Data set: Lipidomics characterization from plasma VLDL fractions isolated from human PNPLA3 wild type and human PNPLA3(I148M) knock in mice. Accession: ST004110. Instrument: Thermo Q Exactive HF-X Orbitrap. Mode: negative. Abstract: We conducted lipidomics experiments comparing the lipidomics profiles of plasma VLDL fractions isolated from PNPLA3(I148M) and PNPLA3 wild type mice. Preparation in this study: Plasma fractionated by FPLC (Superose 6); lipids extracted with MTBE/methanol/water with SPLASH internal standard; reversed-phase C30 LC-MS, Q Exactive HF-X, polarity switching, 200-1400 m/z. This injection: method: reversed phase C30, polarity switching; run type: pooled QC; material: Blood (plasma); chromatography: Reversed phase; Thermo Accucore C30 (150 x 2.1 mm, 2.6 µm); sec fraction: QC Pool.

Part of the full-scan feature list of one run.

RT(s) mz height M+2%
1173 221.1544 6.9e4 -
1173 344.0907 6.9e4 -
1173 285.9094 6.5e4 -
1173 227.1151 6.5e4 -
1174 208.0725 1.3e5 -
1174 213.0991 1.0e5 -
1174 472.9362 1.0e5 -
1174 257.1256 9.7e4 -
1174 262.9895 9.7e4 -
1174 244.1066 8.1e4 -
1175 346.9974 1.2e5 -
1175 702.5881 9.8e4 -
1175 250.9641 7.7e4 -
1175 224.8941 1.8e5 -
1175 595.5680 1.3e5 -
1175 317.9656 1.1e5 -
1175 411.3850 1.1e5 -
1175 236.1056 1.0e5 -
1175 247.7960 8.9e4 -
1175 513.4512 8.9e4 -
1175 331.1130 8.8e4 -
1175 249.2141 8.4e4 -
1175 307.1093 7.4e4 -
1175 314.1089 7.4e4 -
1176 639.5932 1.1e5 -
1176 852.9650 7.8e4 -
1177 400.1085 9.7e4 -
1177 574.8843 9.6e4 -
1177 225.8970 9.0e4 -
1177 510.8823 8.0e4 -
1178 719.5874 7.4e4 -
1179 248.8301 1.1e5 -
1179 608.8461 9.7e4 -
1179 362.9414 8.7e4 -
1180 538.9260 9.6e4 -
1180 536.9288 8.5e4 -
1181 568.8925 7.9e4 -
1182 618.8679 1.2e5 -
1184 620.8641 1.3e5 -
1184 838.9481 1.0e5 -
1185 243.0604 1.0e5 -
1186 485.4205 9.3e4 -
1186 427.1562 8.4e4 -
1188 523.5102 2.6e5 -
1188 735.5827 2.0e5 -
1188 701.5851 1.6e5 -
1188 273.1205 1.4e5 -
1188 466.9450 1.2e5 -
1188 262.0751 1.0e5 -
1188 511.4736 9.7e4 -
1188 282.0873 9.6e4 -
1188 439.8893 8.9e4 -
1188 247.7957 8.8e4 -
1188 508.8939 6.2e4 -
1189 483.4426 1.2e5 -
1189 743.5954 1.1e5 -
1189 371.1685 8.9e4 -
1189 566.5601 8.7e4 -
1189 213.0991 8.0e4 -
1189 255.1097 7.2e4 -
1190 537.5258 2.7e5 -
1190 731.6231 1.3e5 -
1190 375.1640 9.8e4 -
1190 492.8563 9.3e4 -
1190 304.1266 9.3e4 -
1190 238.0078 7.6e4 -
1190 568.5401 7.3e4 -
1190 556.8705 6.4e4 -
1191 481.4632 2.0e5 -
1191 554.8738 1.3e5 -
1191 719.5876 1.0e5 -
1191 315.1423 9.3e4 -
1191 244.1066 8.6e4 -
1191 542.8552 8.2e4 -
1191 458.8949 7.5e4 -
1191 286.1157 7.1e4 -
1191 219.1093 6.8e4 -
1191 248.9378 2.0e5 -
1191 386.1298 1.4e5 -
1191 344.0909 1.2e5 -
1191 249.1181 1.1e5 -
1191 208.0494 9.5e4 -
1191 229.1310 7.5e4 -
1191 269.1403 7.4e4 -
1191 314.1088 7.4e4 -
1191 588.8358 6.2e4 -
1192 604.8514 1.1e5 -
1192 317.9656 8.5e4 -
1193 568.8926 9.7e4 -
1193 303.1317 8.0e4 -
1194 371.9016 1.1e5 -
1194 248.7296 9.5e4 -
1194 428.1016 8.3e4 -
1195 384.9486 1.4e5 -
1195 385.9393 9.1e4 -
1195 231.0483 7.7e4 -
1196 607.6045 9.7e4 -
1196 249.2141 7.3e4 -
1197 228.9940 1.3e5 -
1197 608.8459 1.1e5 -
1198 346.8721 2.9e5 -
1198 348.8698 1.7e5 -
1198 224.8901 1.2e5 -
1198 374.9070 1.1e5 -
1198 622.8617 1.1e5 -
1199 249.0020 2.8e5 -
1199 264.9343 9.6e4 -
1199 510.4974 7.3e4 -
1200 510.8826 7.2e4 -
1201 399.9600 1.1e5 -
1201 538.5296 1.1e5 -
1201 327.0928 9.9e4 -
1201 247.0940 9.6e4 -
1201 264.0949 8.4e4 -
1201 612.5653 8.3e4 -
1201 514.8937 7.6e4 -
1201 299.1482 6.6e4 -
1202 509.4943 2.4e5 -
1202 736.5858 1.3e5 -
1202 358.0866 1.0e5 -
1202 244.1065 9.8e4 -
1202 472.9361 9.2e4 -
1202 262.9895 9.2e4 -
1202 325.0341 6.5e4 -
1202 400.1085 6.3e4 -
1203 762.6030 1.8e5 -
1203 455.4111 1.1e5 -
1203 225.8970 1.1e5 -
1203 427.1561 8.3e4 -
1203 508.8944 7.5e4 -
1203 490.8590 6.9e4 -
1204 253.0890 1.5e5 -
1204 294.0976 8.5e4 -
1204 203.0205 8.5e4 -
1204 236.1056 8.2e4 -
1204 623.5994 7.2e4 -
1204 556.8709 7.1e4 -
1204 221.1543 7.0e4 -
1204 313.1631 6.5e4 -
1204 291.0873 6.2e4 -
1205 280.0900 2.5e5 -
1205 458.8949 1.1e5 -
1205 257.1255 1.0e5 -
1205 798.6071 9.9e4 -
1205 552.5451 9.6e4 -
1205 1011.8710 8.9e4 -
1205 402.8854 7.7e4 -
1205 304.1266 7.1e4 -
1205 342.0537 6.8e4 -
1205 315.1424 9.2e4 -
1205 397.3689 9.0e4 -
1206 622.8615 1.1e5 -
1207 606.8489 1.2e5 -
1209 248.9444 2.6e5 -
1209 467.9480 8.4e4 -
1209 250.1589 8.0e4 -
1210 243.0603 1.1e5 -
1210 608.8460 9.0e4 -
1210 471.9429 8.6e4 -
1210 230.0413 8.4e4 -
1210 301.5272 8.0e4 -
1210 756.9454 6.7e4 -
1211 248.9381 2.4e5 -
1211 618.8679 1.0e5 -
1211 604.8512 8.0e4 -
1212 346.8719 2.1e5 -
1212 584.9063 1.3e5 -
1212 485.4205 8.0e4 -
1212 300.9759 7.8e4 -
1213 457.1670 8.5e4 -
1213 525.4711 8.1e4 -
1213 695.6555 7.8e4 -
1213 239.0737 7.2e4 -
1214 595.5680 1.2e5 -
1214 219.0983 1.1e5 -
1215 482.4666 1.1e5 -
1215 344.0907 1.1e5 -
1215 538.5291 9.5e4 -
1215 213.0990 8.5e4 -
1215 456.8980 7.9e4 -
1216 248.8300 1.1e5 -
1216 286.1159 9.6e4 -
1216 524.5129 9.2e4 -
1216 763.6052 7.1e4 -
1216 269.1400 6.3e4 -
1217 551.5413 2.3e5 -
1217 565.5570 2.2e5 -
1217 278.1109 1.7e5 -
1217 294.1793 1.1e5 -
1217 361.1484 9.1e4 -
1217 362.9412 8.8e4 -
1217 294.0976 8.6e4 -
1217 407.1457 8.3e4 -
1217 442.8945 8.1e4 -
1217 203.0205 7.3e4 -
1217 255.1098 7.1e4 -
1217 221.1542 6.7e4 -
1218 253.0889 1.6e5 -
1218 236.1055 1.1e5 -
1218 421.9426 8.9e4 -
1218 276.1036 8.0e4 -
1218 623.5988 7.1e4 -
1219 719.5873 1.1e5 -
1219 262.9895 1.0e5 -
1219 458.8945 8.6e4 -
1219 375.1642 8.6e4 -
1219 489.9297 8.1e4 -
1219 578.8690 6.6e4 -
1220 346.8721 8.6e4 -
1220 536.9293 7.9e4 -
1221 248.7295 1.3e5 -
1221 249.2139 8.6e4 -
1221 574.8848 6.9e4 -
1222 514.8937 9.9e4 -
1222 538.9267 7.1e4 -
1223 300.9760 8.3e4 -
1223 521.9145 7.7e4 -
1223 838.9487 6.8e4 -
1223 457.3890 6.4e4 -
1224 249.0095 1.6e5 -
1224 814.6017 1.3e5 -
1224 586.9033 1.2e5 -
1224 258.1212 8.9e4 -
1225 507.2076 1.4e5 -
1225 569.5144 9.1e4 -
1225 264.9343 8.1e4 -
1225 399.1496 6.8e4 -
1226 247.0940 1.2e5 -
1226 428.1014 9.3e4 -
1226 524.5127 9.3e4 -
1226 621.6199 8.8e4 -
1226 279.0096 8.5e4 -
1226 511.4740 7.1e4 -
1226 744.5981 6.9e4 -
1226 386.1298 1.0e5 -
1226 315.1426 9.3e4 -
1226 854.9617 9.2e4 -
1226 341.1584 8.5e4 -
1226 208.0493 8.2e4 -
1227 248.9493 2.8e5 -
1227 262.1237 1.1e5 -
1227 375.1642 1.0e5 -
1227 303.1317 9.7e4 -
1227 249.0230 9.6e4 -
1227 229.1083 8.5e4 -
1227 539.5055 8.3e4 -
1227 514.9217 8.1e4 -
1227 361.1483 8.1e4 -
1228 224.8933 1.7e5 -
1228 365.1349 1.6e5 -
1228 329.1584 1.6e5 -
1228 737.5806 1.4e5 -
1228 331.1128 9.7e4 -
1228 247.7957 9.6e4 -
1228 586.8378 9.5e4 -
1228 255.1097 8.2e4 -
1229 285.9673 9.7e4 -
1229 508.8942 9.3e4 -
1229 522.9111 8.6e4 -
1229 510.8821 8.1e4 -
1229 327.0928 7.9e4 -
1229 203.0205 6.5e4 -
1230 313.0465 1.1e5 -
1230 472.9361 1.0e5 -
1230 400.1084 8.8e4 -
1230 456.8977 7.7e4 -
1230 486.9518 7.7e4 -
1231 743.5959 1.1e5 -
1231 521.9143 9.1e4 -
1231 618.8667 7.9e4 -
1232 995.8781 1.0e5 -
1232 427.1563 9.6e4 -
1232 250.1589 8.7e4 -
1233 362.9412 6.7e4 -
1233 572.8873 1.2e5 -
1233 536.9292 8.4e4 -
1233 838.9473 8.1e4 -
1234 248.9376 1.7e5 -
1234 538.5293 9.8e4 -
1235 243.0603 1.0e5 -
1235 584.9063 9.7e4 -
1235 620.8639 9.5e4 -
1235 622.8612 8.9e4 -
1235 294.1791 6.8e4 -
1236 798.6068 8.3e4 -
1236 466.9445 8.0e4 -
1236 763.6052 7.3e4 -
1237 457.1670 8.9e4 -
1237 407.1458 8.9e4 -
1237 213.0990 7.5e4 -
1238 238.0077 8.4e4 -
1238 343.1737 7.5e4 -
1238 294.0975 6.6e4 -
1239 317.9655 1.0e5 -
1239 307.1092 8.3e4 -
1239 208.0493 6.4e4 -
1240 249.0142 1.2e5 -
1240 348.8698 9.7e4 -
1240 552.5446 8.6e4 -
1241 439.8889 8.6e4 -
1241 393.1301 8.4e4 -
1241 342.0534 8.1e4 -
1241 346.8721 1.4e5 -
1241 594.9640 7.8e4 -
1241 472.9127 6.4e4 -
1243 231.0485 7.8e4 -
1244 536.8639 1.4e5 -
1244 695.6552 8.9e4 -
1244 282.0872 7.7e4 -
1244 604.8510 6.8e4 -
1244 793.6314 6.5e4 -
1244 362.8760 6.2e4 -
1245 248.9281 9.2e4 -
1245 331.1127 9.1e4 -
1245 586.8376 7.3e4 -
1245 203.0205 7.2e4 -
1245 269.1401 6.9e4 -
1246 542.8549 8.6e4 -
1246 385.1344 6.6e4 -
1247 258.1214 1.1e5 -
1247 249.2139 9.2e4 -
1247 606.8490 7.0e4 -
1248 372.1271 1.4e5 -
1248 253.0889 1.2e5 -
1248 290.1107 8.4e4 -
1248 635.6356 6.3e4 -
1249 276.1037 1.0e5 -
1249 285.9674 9.6e4 -
1249 482.4667 6.6e4 -
1249 396.8911 9.2e4 -
1249 266.0749 8.4e4 -
1249 522.9113 8.3e4 -
1249 348.8701 8.0e4 -
1250 333.9382 7.7e4 -
1250 625.9048 6.6e4 -
1251 367.9070 1.0e5 -
1251 279.0097 9.0e4 -
1251 724.8736 7.3e4 -
1251 472.9121 7.1e4 -
1251 300.9762 6.3e4 -
1252 521.9144 1.8e5 -
1252 466.9446 1.1e5 -
1252 250.1588 9.4e4 -
1252 494.8524 8.7e4 -
1252 227.1151 7.8e4 -
1252 798.6072 7.7e4 -
1252 399.1500 7.6e4 -
1252 301.0769 6.8e4 -
1253 550.8800 2.2e5 -
1253 224.8910 1.4e5 -
1253 506.8720 7.8e4 -
1253 341.1583 7.2e4 -
1253 341.1084 7.2e4 -
1254 472.9360 1.0e5 -
1254 421.9422 8.3e4 -
1254 542.8553 8.1e4 -
1254 269.1400 8.1e4 -
1254 237.0875 7.5e4 -
1255 236.1055 1.0e5 -
1255 264.9343 9.9e4 -
1255 640.5957 9.4e4 -
1255 457.3889 6.9e4 -
1256 294.0975 8.7e4 -
1256 679.6623 7.6e4 -
1256 723.6865 7.2e4 -
1256 266.0749 1.0e5 -
1256 361.1481 9.8e4 -
1256 556.8714 8.1e4 -
1256 414.9850 7.5e4 -
1257 294.1793 1.3e5 -
1257 744.5989 1.1e5 -
1257 649.6505 9.2e4 -
1257 329.1194 8.8e4 -
1257 267.0106 8.4e4 -
1257 702.5885 7.2e4 -
1257 342.0536 7.0e4 -
1257 208.0725 6.7e4 -
1258 623.5993 1.0e5 -
1258 580.5762 7.8e4 -
1258 249.0138 7.6e4 -
1258 511.4738 7.5e4 -
1258 710.6500 7.3e4 -
1258 286.1161 7.1e4 -
1259 483.4425 1.0e5 -
1259 439.8889 7.4e4 -
1259 507.8762 7.0e4 -
1259 524.5128 6.9e4 -
1260 248.9365 1.9e5 -
1261 266.9103 8.5e4 -
1261 213.0990 7.0e4 -
1262 620.8646 9.5e4 -
1263 814.6020 9.0e4 -
1263 293.1027 1.1e5 -
1263 371.1687 1.0e5 -
1263 606.8491 8.3e4 -
1263 300.1317 7.4e4 -
1264 586.9038 8.6e4 -
1264 594.5916 7.5e4 -
1265 257.1256 1.1e5 -
1265 208.0493 1.1e5 -
